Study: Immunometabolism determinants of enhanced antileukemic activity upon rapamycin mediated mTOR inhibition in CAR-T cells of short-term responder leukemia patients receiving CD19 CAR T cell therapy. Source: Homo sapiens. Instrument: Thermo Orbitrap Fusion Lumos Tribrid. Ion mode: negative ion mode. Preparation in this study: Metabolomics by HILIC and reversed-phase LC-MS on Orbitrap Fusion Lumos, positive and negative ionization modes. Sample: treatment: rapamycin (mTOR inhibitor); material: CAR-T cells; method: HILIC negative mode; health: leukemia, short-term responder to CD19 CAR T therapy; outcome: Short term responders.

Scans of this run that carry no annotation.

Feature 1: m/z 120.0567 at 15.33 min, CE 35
- 41.014, 14
- 59.014, 989
- 60.017, 999
- 65.014, 14
- 120.056, 29

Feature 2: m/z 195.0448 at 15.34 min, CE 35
- 59.014, 59
- 60.053, 122
- 61.059, 114
- 78.959, 999
- 87.042, 132
- 88.015, 328
- 88.048, 348
- 89.021, 677
- 89.054, 173
- 90.027, 90
- 96.969, 867
- 112.015, 235
- 113.021, 560
- 114.027, 334

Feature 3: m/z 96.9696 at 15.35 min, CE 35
- 40.019, 12
- 78.959, 999
- 96.969, 61

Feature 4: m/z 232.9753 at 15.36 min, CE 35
- 59.014, 999
- 154.947, 11
- 188.985, 17
- 214.914, 12

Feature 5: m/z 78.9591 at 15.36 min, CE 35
- 42.534, 899
- 42.545, 866
- 42.546, 853
- 42.572, 839
- 43.599, 798
- 46.925, 824
- 47.403, 837
- 49.164, 787
- 50.728, 999
- 51.992, 822
- 52.153, 797
- 53.673, 800
- 63.442, 934
- 72.191, 953

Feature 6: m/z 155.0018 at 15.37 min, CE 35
- 41.088, 925
- 41.176, 795
- 50.727, 999
- 55.369, 870
- 57.646, 800
- 60.420, 862
- 63.093, 813
- 65.383, 784
- 87.422, 840
- 95.569, 875
- 101.746, 979
- 103.936, 945
- 118.623, 808
- 124.650, 817

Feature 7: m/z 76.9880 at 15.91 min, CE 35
- 41.253, 999
- 44.146, 848
- 46.282, 848
- 48.927, 871
- 49.756, 742
- 57.128, 839
- 57.810, 775
- 57.914, 803
- 58.352, 819
- 59.494, 821
- 61.042, 764
- 71.727, 829
